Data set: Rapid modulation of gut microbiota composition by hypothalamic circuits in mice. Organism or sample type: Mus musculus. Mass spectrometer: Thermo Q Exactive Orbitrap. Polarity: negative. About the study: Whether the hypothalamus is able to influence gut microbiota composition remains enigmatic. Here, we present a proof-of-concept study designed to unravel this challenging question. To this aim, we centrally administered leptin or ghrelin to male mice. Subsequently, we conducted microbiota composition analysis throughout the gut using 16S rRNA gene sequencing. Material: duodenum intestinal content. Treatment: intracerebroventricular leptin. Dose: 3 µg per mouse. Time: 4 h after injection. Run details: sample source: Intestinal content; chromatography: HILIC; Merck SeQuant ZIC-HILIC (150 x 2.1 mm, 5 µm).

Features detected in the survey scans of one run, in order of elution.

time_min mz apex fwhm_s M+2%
0.24 149.989 3.8e4 29 -
0.24 172.959 2.3e4 23 -
0.29 330.919 6.5e4 39 -
0.29 193.880 4.6e4 36 -
0.29 145.016 2.5e4 32 -
0.29 299.919 2.0e4 16 -
0.35 183.010 2.4e4 33 -
0.35 206.022 2.1e4 29 -
0.40 130.958 1.2e5 39 -
0.40 110.900 1.2e5 39 -
0.40 91.019 4.0e4 39 -
0.40 235.865 2.3e4 20 -
0.46 140.011 5.7e4 32 -
0.46 102.021 2.7e4 23 -
0.46 113.019 1.9e4 26 -
0.51 121.945 7.0e5 33 -
0.51 92.929 4.7e5 39 -
0.51 94.926 2.7e5 39 -
0.51 108.903 1.5e5 39 -
0.51 165.838 2.4e4 23 -
0.51 61.975 2.0e4 16 -
0.51 187.062 1.9e4 26 -
0.57 177.907 1.2e5 39 -
0.57 72.943 8.3e4 39 -
0.57 152.885 7.4e4 36 -
0.57 150.888 6.5e4 36 -
0.57 228.904 3.0e4 26 -
0.57 168.859 2.4e4 26 -
0.57 178.012 1.8e4 16 -
0.67 91.028 1.2e5 23 -
0.67 73.030 2.0e4 26 -
0.73 89.025 6.8e5 13 -
0.73 229.088 3.4e4 19 -
0.78 94.012 2.0e4 32 -
0.83 293.178 4.0e5 13 -
0.83 309.174 3.4e5 20 -
0.89 565.285 5.3e5 13 -
0.95 393.192 5.4e5 24 -
0.95 377.198 4.6e5 17 -
0.95 279.233 3.2e5 14 -
0.95 391.178 2.9e5 10 -
0.95 363.181 2.9e5 14 -
0.95 375.275 2.4e5 10 -
0.95 293.049 2.2e5 10 -
0.95 379.213 1.3e5 13 -
0.95 365.198 1.2e5 17 -
1.00 395.208 1.6e5 46 -
1.00 399.204 9.5e4 14 -
1.00 79.957 9.4e4 10 -
1.00 79.955 7.1e4 23 -
1.00 194.083 3.3e4 53 -
1.06 135.972 4.8e5 14 -
1.06 96.010 2.9e5 14 -
1.06 510.253 2.5e5 10 -
1.06 515.266 2.1e5 14 -
1.06 323.128 1.5e5 14 -
1.06 90.981 1.1e5 30 -
1.06 129.020 8.3e4 27 -
1.12 313.099 5.5e5 17 -
1.12 540.339 4.2e5 14 -
1.12 315.096 1.8e5 26 -
1.12 217.066 1.2e5 10 -
1.12 211.098 1.0e5 17 -
1.17 138.021 5.3e5 13 -
1.17 315.127 3.7e5 13 -
1.17 121.006 3.0e5 17 -
1.17 134.896 1.5e5 43 -
1.17 280.061 7.8e4 13 -
1.17 153.032 6.4e4 13 -
1.17 126.021 6.2e4 13 -
1.17 136.893 5.7e4 23 -
1.23 141.925 5.9e5 13 -
1.23 281.099 5.3e5 13 -
1.23 148.045 2.7e5 20 -
1.23 233.155 2.2e5 17 -
1.23 267.160 1.4e5 27 -
1.23 118.017 1.3e5 30 -
1.23 109.042 1.3e5 17 -
1.23 129.032 6.2e4 17 -
1.23 137.037 4.6e4 23 -
1.23 69.009 4.3e4 17 -
1.28 210.984 5.4e5 23 -
1.28 201.114 5.1e5 13 -
1.28 218.966 4.8e5 16 -
1.28 134.001 4.2e5 20 -
1.28 436.255 3.7e5 10 -
1.28 369.228 3.1e5 10 -
1.28 271.227 2.6e5 13 -
1.28 140.987 2.4e5 10 -
1.28 79.957 2.4e5 23 -
1.28 220.963 2.0e5 13 -
1.28 383.353 1.9e5 13 -
1.28 126.930 1.5e5 13 -
1.28 191.010 1.4e5 26 -
1.28 351.218 1.4e5 13 -
1.28 885.552 8.8e4 17 -
1.28 164.048 4.1e4 17 -
1.28 100.005 2.5e4 17 -
1.34 127.041 5.6e5 23 -
1.34 137.026 4.8e5 17 -
1.34 242.140 4.5e5 30 -
1.34 71.014 4.5e5 10 -
1.34 285.171 4.5e5 27 -
1.34 387.239 4.2e5 13 -
1.34 143.036 4.0e5 20 -
1.34 371.244 3.5e5 13 -
1.34 159.067 3.1e5 13 -
1.34 101.025 3.0e5 10 -
1.34 94.005 2.2e5 20 -
1.34 367.213 1.4e5 13 -
1.34 90.981 1.3e5 49 -
1.34 353.233 5.9e4 13 -
1.39 133.015 6.2e5 13 -
1.39 145.052 5.4e5 16 -
1.39 389.255 4.7e5 13 -
1.39 214.109 4.2e5 20 -
1.39 283.155 4.0e5 10 -
1.39 160.843 3.5e5 23 -
1.39 349.202 3.2e5 13 -
1.39 271.155 3.2e5 10 -
1.39 162.840 2.9e5 23 -
1.39 278.105 2.7e5 33 -
1.39 100.935 1.9e5 16 -
1.39 149.047 6.9e4 26 -
1.39 140.037 6.0e4 17 -
1.45 216.125 7.3e5 10 -
1.45 235.065 6.9e5 20 -
1.45 195.034 6.1e5 10 -
1.45 467.300 6.0e5 10 -
1.45 91.001 4.4e5 30 -
1.45 255.160 2.7e5 10 -
1.45 165.031 1.3e5 29 -
1.50 144.068 7.3e5 13 -
1.50 176.039 7.0e5 19 -
1.50 432.222 6.6e5 20 -
1.50 96.961 6.4e5 10 -
1.50 142.052 5.0e5 13 -
1.50 118.905 4.2e5 13 -
1.50 403.235 3.9e5 13 -
1.50 204.982 3.8e5 16 -
1.50 116.908 3.6e5 10 -
1.50 153.020 3.5e5 10 -
1.50 93.010 2.6e5 16 -
1.50 183.005 2.5e5 13 -
1.50 160.898 1.8e5 13 -
1.50 126.953 1.7e5 19 -
1.50 363.219 1.5e5 13 -
1.50 151.041 1.5e5 13 -
1.50 443.256 1.4e5 29 -
1.50 110.001 1.3e5 33 -
1.50 391.178 1.2e5 13 -
1.50 106.042 1.2e5 29 -
1.50 163.041 8.8e4 19 -
1.55 89.029 2.6e5 23 -
1.55 583.295 2.5e5 13 -
1.55 344.154 2.1e5 13 -
1.61 736.521 5.8e5 10 -
1.61 353.034 5.7e5 10 -
1.61 188.950 4.3e5 23 -
1.61 245.093 4.1e5 13 -
1.61 475.234 2.8e5 20 -
1.61 347.187 1.9e5 26 -
1.61 383.208 1.5e5 26 -
1.61 397.224 1.4e5 33 -
1.61 511.328 1.3e5 16 -
1.61 391.270 9.0e4 16 -
1.66 401.219 7.4e5 23 -
1.66 261.007 6.3e5 10 -
1.66 260.023 6.2e5 13 -
1.66 385.187 5.5e5 13 -
1.66 261.091 4.0e5 10 -
1.66 477.249 3.8e5 10 -
1.66 413.218 3.2e5 13 -
1.66 469.281 3.0e5 13 -
1.66 471.242 1.9e5 13 -
1.66 311.023 1.6e5 16 -
1.66 423.275 1.2e5 13 -
1.66 300.057 1.0e5 20 -
1.66 427.234 8.1e4 13 -
1.72 388.180 4.8e5 13 -
1.72 243.968 1.7e5 26 -
1.72 398.229 1.1e5 13 -
1.72 275.035 1.1e5 16 -
1.72 411.202 8.8e4 32 -
1.72 358.170 8.4e4 23 -
1.72 229.010 7.4e4 20 -
1.72 144.961 7.1e4 13 -
1.72 72.993 4.4e4 19 -
1.77 464.302 7.3e5 10 -
1.77 379.213 6.1e5 13 -
1.77 91.030 5.0e5 16 -
1.77 188.094 5.0e5 13 -
1.77 377.197 3.6e5 13 -
1.77 145.015 2.6e5 13 -
1.77 279.000 1.8e5 13 -
1.77 84.010 1.8e5 13 -
1.77 275.023 1.7e5 13 -
1.77 159.031 1.6e5 16 -
1.77 130.931 1.4e5 53 -
1.77 492.278 1.4e5 20 -
1.77 425.218 1.3e5 26 -
1.77 89.030 1.0e5 13 -
1.83 273.037 3.0e5 16 -
1.83 374.139 2.8e5 13 -
1.83 71.014 2.6e5 16 -
1.83 418.227 2.3e5 26 -
1.83 133.052 2.3e5 20 -
1.83 89.003 1.7e5 26 -
1.88 366.102 7.3e5 13 -
1.88 293.016 5.9e5 13 -
1.88 462.285 5.7e5 10 -
1.88 346.169 5.3e5 13 -
1.88 629.334 3.8e5 13 -
1.88 389.091 2.9e5 13 -
1.88 527.268 2.9e5 16 -
1.88 480.279 2.8e5 19 -
1.88 416.211 2.7e5 23 -
1.88 317.034 2.7e5 13 -
1.88 276.018 2.1e5 13 -
1.88 639.412 2.0e5 13 -
1.88 374.164 1.4e5 19 -
1.88 171.031 1.2e5 13 -
1.88 127.041 1.0e5 13 -
1.88 129.040 4.6e4 46 -
1.93 478.263 7.5e5 13 -
1.93 175.026 6.6e5 19 -
1.93 251.059 6.0e5 13 -
1.93 253.018 5.4e5 19 -
1.93 350.107 4.5e5 13 -
1.93 151.044 3.9e5 16 -
1.93 360.149 2.9e5 16 -
1.93 499.273 2.1e5 16 -
1.93 545.277 1.9e5 19 -
1.93 362.164 1.6e5 13 -
1.93 417.213 1.5e5 16 -
1.93 91.991 1.2e5 13 -
1.93 543.262 1.1e5 16 -
1.93 160.898 6.0e4 23 -
1.99 367.086 6.1e5 13 -
1.99 385.187 5.8e5 13 -
1.99 180.880 5.1e5 13 -
1.99 75.009 3.7e5 20 -
1.99 393.065 2.7e5 13 -
1.99 595.276 2.3e5 19 -
1.99 390.159 1.2e5 20 -
1.99 165.043 9.8e4 26 -
1.99 885.552 9.5e4 88 -
1.99 73.971 9.0e4 59 -
1.99 387.168 7.1e4 69 -
1.99 231.051 6.3e4 16 -
2.04 427.256 3.7e5 13 -
2.04 469.281 2.8e5 20 -
2.04 157.015 2.7e5 19 -
2.04 182.981 2.7e5 36 -
2.04 291.035 2.5e5 13 -
2.04 888.682 2.1e5 10 -
2.04 368.937 1.8e5 13 -
2.04 143.036 1.7e5 13 -
2.04 378.159 1.5e5 16 -
2.04 259.004 1.0e5 16 -
2.04 414.196 5.5e4 26 -
2.10 124.989 6.3e5 10 -
2.10 74.025 3.3e5 10 -
2.10 478.317 2.8e5 20 -
2.10 155.875 2.8e5 16 -
2.10 525.252 2.8e5 13 -
2.10 383.171 2.5e5 16 -
2.10 101.025 2.3e5 10 -
2.10 162.024 2.1e5 16 -
2.10 442.230 1.9e5 20 -
2.10 366.940 1.5e5 10 -
2.10 183.005 1.4e5 23 -
2.10 61.986 1.2e5 16 -
2.10 862.664 7.8e4 20 -
2.10 182.971 4.9e4 49 -
2.10 135.021 4.8e4 20 -
2.10 392.211 4.5e4 20 -
2.10 91.017 4.1e4 29 -
2.15 532.244 6.1e5 16 -
2.15 137.000 5.0e4 104 -
2.21 631.350 4.4e5 13 -
2.21 464.301 3.9e5 20 -
2.21 268.997 2.0e5 20 -
2.21 529.283 1.9e5 23 -
2.21 531.299 1.5e5 20 -
2.21 493.245 1.3e5 30 -
2.21 515.304 1.3e5 20 -
2.21 305.070 1.0e5 20 -
2.26 181.052 6.9e5 16 -
2.26 349.002 5.6e5 13 -
2.26 376.144 4.9e5 16 -
2.26 442.191 2.5e5 13 -
2.26 549.269 2.3e5 13 -
2.26 89.028 2.0e5 39 -
2.26 645.329 1.5e5 20 -
2.26 183.005 1.1e5 16 -
2.26 419.229 1.0e5 13 -
2.26 397.246 1.0e5 29 -
2.26 393.163 9.9e4 13 -
2.26 318.138 5.7e4 16 -
2.26 175.062 4.3e4 46 -
2.26 121.031 3.8e4 29 -
2.31 229.120 2.9e5 10 -
2.31 319.140 2.8e5 10 -
2.31 490.244 2.5e5 13 -
2.31 253.018 2.4e5 13 -
2.31 209.013 2.2e5 13 -
2.31 427.234 2.0e5 20 -
2.31 356.154 1.8e5 20 -
2.31 330.167 1.7e5 13 -
2.31 275.071 1.5e5 10 -
2.31 366.144 1.3e5 13 -
2.31 173.047 7.5e4 16 -
2.31 90.994 5.2e4 85 -
2.31 379.086 5.2e4 13 -
2.31 886.555 4.5e4 49 -
2.37 276.072 5.3e5 10 -
2.37 381.228 4.7e5 20 20
2.37 295.049 4.0e5 13 -
2.37 390.196 3.5e5 23 -
2.37 347.135 2.9e5 13 -
2.37 150.981 2.3e5 16 -
2.37 351.018 1.8e5 13 -
2.37 425.181 1.4e5 16 -
2.37 497.240 1.4e5 16 -
2.37 374.128 1.4e5 13 -
2.37 249.008 1.3e5 16 -
2.37 364.086 9.3e4 13 -
2.37 355.199 8.8e4 26 -
2.37 191.020 8.3e4 13 -
2.37 152.979 7.6e4 16 -
2.37 369.065 7.4e4 13 -
2.37 248.023 5.5e4 43 -
2.37 346.133 5.5e4 26 -
2.37 384.149 5.2e4 36 -
2.37 389.255 4.8e4 20 -
2.37 432.207 4.8e4 62 -
2.42 271.047 4.2e5 10 -
2.42 495.224 3.5e5 13 -
2.42 538.320 3.5e5 20 -
2.42 223.058 3.2e5 13 -
2.42 242.947 2.9e5 13 -
2.42 134.866 2.8e5 56 -
2.42 540.336 2.5e5 13 -
2.42 417.214 2.4e5 16 -
2.42 793.505 2.3e5 13 -
2.42 450.198 2.3e5 13 -
2.42 423.179 2.0e5 13 -
2.42 178.000 2.0e5 13 -
2.42 196.039 1.9e5 10 -
2.42 244.944 1.9e5 13 -
2.42 795.518 1.3e5 16 -
2.42 376.180 1.2e5 20 -
2.42 116.908 9.3e4 36 -
2.42 391.178 7.2e4 16 -
2.42 439.070 7.1e4 20 -
2.42 169.015 7.0e4 20 -
2.42 162.895 5.9e4 33 -
2.42 115.041 5.5e4 33 -
2.42 115.014 4.8e4 23 -
2.48 334.133 5.5e5 20 -
2.48 203.020 2.7e5 13 -
2.48 451.198 1.4e5 13 -
2.48 403.154 1.3e5 13 -
2.48 129.032 4.2e4 23 -
2.48 118.052 3.7e4 59 -
2.54 406.158 7.0e5 13 -
2.54 379.139 4.1e5 13 -
2.54 293.051 1.3e5 13 -
2.54 272.114 1.3e5 13 -
2.54 445.208 9.5e4 20 -
2.54 126.021 9.5e4 30 -
2.54 153.032 5.7e4 62 -
2.54 623.381 5.0e4 20 -
2.54 857.521 4.5e4 62 -
2.59 226.997 7.2e5 30 -
2.59 769.505 6.7e5 16 -
2.59 133.016 6.2e5 13 -
2.59 145.052 5.4e5 13 -
2.59 431.229 4.8e5 20 -
2.59 132.869 4.6e5 59 -
2.59 771.520 4.1e5 16 27
2.59 169.052 3.9e5 56 -
2.59 503.217 3.8e5 13 -
2.59 83.026 3.7e5 52 -
2.59 427.198 3.6e5 16 -
2.59 554.316 3.2e5 16 -
2.59 105.020 3.2e5 13 -
2.59 301.140 3.1e5 13 -
2.59 271.005 3.1e5 16 -
2.59 401.204 2.9e5 10 -
2.59 251.060 2.9e5 13 -
2.59 130.931 2.8e5 30 -
2.59 133.052 2.5e5 43 -
2.59 245.984 2.4e5 16 -
2.59 84.010 2.3e5 13 -
2.59 273.038 2.2e5 10 -
2.59 207.052 2.2e5 20 -
2.59 254.015 2.2e5 49 -
2.59 159.031 2.2e5 13 -
